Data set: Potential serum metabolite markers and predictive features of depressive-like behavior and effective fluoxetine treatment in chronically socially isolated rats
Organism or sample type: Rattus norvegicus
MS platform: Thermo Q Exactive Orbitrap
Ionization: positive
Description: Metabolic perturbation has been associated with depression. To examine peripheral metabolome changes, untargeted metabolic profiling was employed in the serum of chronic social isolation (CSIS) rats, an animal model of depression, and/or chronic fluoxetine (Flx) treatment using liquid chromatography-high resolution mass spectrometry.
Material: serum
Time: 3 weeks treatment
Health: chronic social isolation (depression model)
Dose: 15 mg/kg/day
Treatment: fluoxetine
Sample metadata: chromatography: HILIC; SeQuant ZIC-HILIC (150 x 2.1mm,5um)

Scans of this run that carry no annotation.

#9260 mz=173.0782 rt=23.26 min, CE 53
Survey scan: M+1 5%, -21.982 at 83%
56.997 : 76% | 86.097 : 98% | 95.105 : 90% | 116.067 : 100%

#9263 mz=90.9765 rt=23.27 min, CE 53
67.130 : 35% | 73.084 : 100% | 79.735 : 35%

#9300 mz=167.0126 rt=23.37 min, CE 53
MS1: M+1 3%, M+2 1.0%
84.960 : 100% | 96.885 : 52% | 98.056 : 54% | 126.019 : 66%

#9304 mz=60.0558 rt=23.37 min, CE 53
60.045 : 22% | 60.056 : 100% | 60.081 : 26%

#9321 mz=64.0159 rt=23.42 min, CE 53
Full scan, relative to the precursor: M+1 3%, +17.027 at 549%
52.539 : 76% | 53.723 : 82% | 64.019 : 100%

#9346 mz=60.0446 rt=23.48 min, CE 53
60.045 : 22% | 60.056 : 100% | 60.081 : 26%

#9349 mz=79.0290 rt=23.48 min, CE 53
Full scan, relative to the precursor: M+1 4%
52.019 : 100%

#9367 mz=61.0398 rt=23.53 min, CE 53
51.139 : 2% | 51.643 : 1% | 61.040 : 100%

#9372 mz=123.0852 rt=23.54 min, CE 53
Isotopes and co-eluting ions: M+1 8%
67.983 : 20% | 80.050 : 55% | 96.045 : 100% | 96.072 : 32%

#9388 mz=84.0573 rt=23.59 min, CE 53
56.050 : 100% | 71.055 : 25%

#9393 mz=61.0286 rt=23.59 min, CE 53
50.942 : 11% | 51.609 : 10% | 52.523 : 10% | 52.818 : 10% | 61.029 : 100%

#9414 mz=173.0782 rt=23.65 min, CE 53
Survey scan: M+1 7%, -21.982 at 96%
58.723 : 48% | 86.097 : 100% | 91.735 : 48% | 128.296 : 62% | 173.080 : 89%

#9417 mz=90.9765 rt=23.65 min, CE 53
50.525 : 87% | 53.321 : 78% | 62.584 : 83% | 73.084 : 100% | 85.532 : 88%

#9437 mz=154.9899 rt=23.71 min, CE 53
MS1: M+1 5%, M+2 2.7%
69.093 : 54% | 72.937 : 66% | 80.876 : 50% | 114.091 : 100%

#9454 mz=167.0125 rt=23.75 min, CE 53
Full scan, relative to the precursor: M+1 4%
66.024 : 64% | 67.853 : 71% | 69.716 : 69% | 84.960 : 100% | 97.887 : 69%

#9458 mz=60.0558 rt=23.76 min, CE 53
60.045 : 20% | 60.056 : 100% | 60.081 : 23%

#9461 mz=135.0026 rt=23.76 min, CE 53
51.440 : 70% | 70.018 : 70% | 81.176 : 100% | 87.030 : 73% | 112.302 : 82% | 116.531 : 83%

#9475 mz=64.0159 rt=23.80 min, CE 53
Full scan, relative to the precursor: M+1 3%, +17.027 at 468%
54.636 : 83% | 56.086 : 100% | 56.761 : 82% | 58.479 : 82%

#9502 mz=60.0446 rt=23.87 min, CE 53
60.045 : 21% | 60.056 : 100% | 60.081 : 27%

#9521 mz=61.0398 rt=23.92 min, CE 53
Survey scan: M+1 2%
61.040 : 100% | 61.085 : 3%

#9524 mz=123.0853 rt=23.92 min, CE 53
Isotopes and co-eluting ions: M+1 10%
53.039 : 32% | 77.092 : 33% | 80.050 : 82% | 85.122 : 31% | 96.045 : 100% | 105.070 : 30%

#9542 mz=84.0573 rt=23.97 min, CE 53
56.050 : 100% | 79.914 : 37% | 79.984 : 34%

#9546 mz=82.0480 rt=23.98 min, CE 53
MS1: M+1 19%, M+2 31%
62.403 : 100%

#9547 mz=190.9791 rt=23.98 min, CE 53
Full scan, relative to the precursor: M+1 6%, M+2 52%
53.991 : 76% | 59.841 : 80% | 69.293 : 74% | 71.077 : 80% | 105.963 : 100%

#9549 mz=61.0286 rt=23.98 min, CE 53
61.029 : 13% | 61.040 : 100% | 61.085 : 4%

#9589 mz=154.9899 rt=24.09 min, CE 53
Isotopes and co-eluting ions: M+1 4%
56.086 : 76% | 91.954 : 98% | 111.092 : 96% | 114.092 : 100%

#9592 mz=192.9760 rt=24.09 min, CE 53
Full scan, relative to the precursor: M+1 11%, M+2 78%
53.956 : 70% | 63.511 : 77% | 64.309 : 84% | 111.739 : 100%

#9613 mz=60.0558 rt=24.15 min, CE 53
60.045 : 19% | 60.056 : 100% | 60.081 : 27%

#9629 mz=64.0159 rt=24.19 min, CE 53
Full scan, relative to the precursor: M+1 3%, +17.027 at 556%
50.145 : 95% | 50.260 : 95% | 50.558 : 91% | 54.178 : 89% | 54.324 : 90% | 54.349 : 93% | 55.035 : 78% | 55.119 : 82% | 55.735 : 95% | 56.660 : 89% | 57.283 : 88% | 58.644 : 87% | 58.753 : 92% | 60.116 : 88% | 60.830 : 91% | 62.082 : 100% | 62.241 : 93%

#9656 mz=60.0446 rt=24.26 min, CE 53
60.045 : 20% | 60.056 : 100% | 60.081 : 28%

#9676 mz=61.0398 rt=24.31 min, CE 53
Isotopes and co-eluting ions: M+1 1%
50.210 : 2% | 53.480 : 2% | 57.817 : 2% | 61.040 : 100%

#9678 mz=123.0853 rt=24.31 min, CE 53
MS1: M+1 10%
68.552 : 22% | 80.050 : 100% | 84.672 : 30% | 96.045 : 68% | 98.364 : 26%

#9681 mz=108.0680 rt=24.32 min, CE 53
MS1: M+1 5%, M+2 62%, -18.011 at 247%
80.615 : 93% | 83.706 : 100%

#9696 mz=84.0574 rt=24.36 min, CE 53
56.050 : 100% | 59.966 : 38% | 61.916 : 40% | 81.877 : 41% | 84.056 : 42%

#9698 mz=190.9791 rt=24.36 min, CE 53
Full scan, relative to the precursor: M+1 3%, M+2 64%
105.964 : 100% | 132.814 : 48% | 153.959 : 51%

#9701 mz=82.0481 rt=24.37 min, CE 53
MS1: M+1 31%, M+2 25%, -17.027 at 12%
55.038 : 100%

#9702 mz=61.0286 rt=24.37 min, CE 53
55.843 : 13% | 56.770 : 14% | 57.245 : 12% | 61.029 : 100%

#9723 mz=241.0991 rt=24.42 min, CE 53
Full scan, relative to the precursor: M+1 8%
69.009 : 14% | 91.948 : 19% | 127.013 : 72% | 128.016 : 100%

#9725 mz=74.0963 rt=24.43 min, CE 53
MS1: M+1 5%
53.098 : 100%

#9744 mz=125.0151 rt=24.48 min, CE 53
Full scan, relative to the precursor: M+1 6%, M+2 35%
52.017 : 44% | 125.016 : 100%

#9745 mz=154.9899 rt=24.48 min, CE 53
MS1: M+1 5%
60.964 : 65% | 64.196 : 72% | 71.547 : 73% | 93.561 : 79% | 104.928 : 75% | 105.293 : 77% | 112.736 : 100% | 116.590 : 90%

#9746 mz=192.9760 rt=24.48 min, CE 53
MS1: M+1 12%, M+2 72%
57.653 : 80% | 63.755 : 80% | 65.218 : 77% | 67.115 : 74% | 73.944 : 84% | 88.700 : 95% | 109.826 : 96% | 111.914 : 100% | 148.565 : 97%

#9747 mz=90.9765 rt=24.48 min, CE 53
60.797 : 79% | 64.386 : 92% | 65.720 : 79% | 65.989 : 74% | 71.643 : 86% | 75.584 : 82% | 78.631 : 97% | 85.200 : 100%

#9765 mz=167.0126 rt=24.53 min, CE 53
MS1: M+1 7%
61.471 : 54% | 64.662 : 62% | 97.233 : 58% | 124.191 : 68% | 126.019 : 100%

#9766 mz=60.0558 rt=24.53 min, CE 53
60.045 : 22% | 60.056 : 100% | 60.081 : 31%

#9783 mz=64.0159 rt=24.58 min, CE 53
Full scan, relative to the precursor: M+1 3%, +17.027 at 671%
52.648 : 85% | 57.670 : 98% | 64.019 : 100%

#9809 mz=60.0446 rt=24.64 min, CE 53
60.045 : 22% | 60.056 : 100% | 60.081 : 31%

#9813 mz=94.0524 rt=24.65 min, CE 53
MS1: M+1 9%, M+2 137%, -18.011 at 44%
51.750 : 78% | 53.611 : 98% | 55.844 : 100% | 84.130 : 88%

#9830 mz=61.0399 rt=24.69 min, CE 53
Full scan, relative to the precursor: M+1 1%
56.994 : 2% | 61.040 : 100%

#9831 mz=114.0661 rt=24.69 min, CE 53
54.003 : 24% | 102.873 : 33% | 114.067 : 100%

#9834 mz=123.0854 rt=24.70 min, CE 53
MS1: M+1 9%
68.058 : 39% | 80.050 : 56% | 96.045 : 100% | 109.076 : 35%

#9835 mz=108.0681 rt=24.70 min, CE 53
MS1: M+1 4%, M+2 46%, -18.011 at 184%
61.971 : 83% | 66.446 : 80% | 73.897 : 88% | 93.386 : 100%

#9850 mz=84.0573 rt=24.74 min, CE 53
56.050 : 100% | 75.950 : 35%

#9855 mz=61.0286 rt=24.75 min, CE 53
50.737 : 13% | 51.407 : 15% | 61.029 : 100%

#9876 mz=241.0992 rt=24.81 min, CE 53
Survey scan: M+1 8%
91.951 : 23% | 127.013 : 90% | 128.016 : 100% | 241.103 : 27%

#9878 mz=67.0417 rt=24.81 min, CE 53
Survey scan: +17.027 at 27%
63.087 : 100% | 63.112 : 89% | 65.284 : 90%

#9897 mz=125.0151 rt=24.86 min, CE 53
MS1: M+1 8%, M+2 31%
99.000 : 71% | 125.016 : 100%

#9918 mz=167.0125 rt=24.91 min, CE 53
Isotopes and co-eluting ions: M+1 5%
69.257 : 76% | 78.753 : 90% | 81.166 : 89% | 107.943 : 95% | 142.633 : 100%

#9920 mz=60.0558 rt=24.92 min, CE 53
60.045 : 25% | 60.056 : 100% | 60.081 : 32%

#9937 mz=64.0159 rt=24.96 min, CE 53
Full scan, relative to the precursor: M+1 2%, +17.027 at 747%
64.019 : 100%
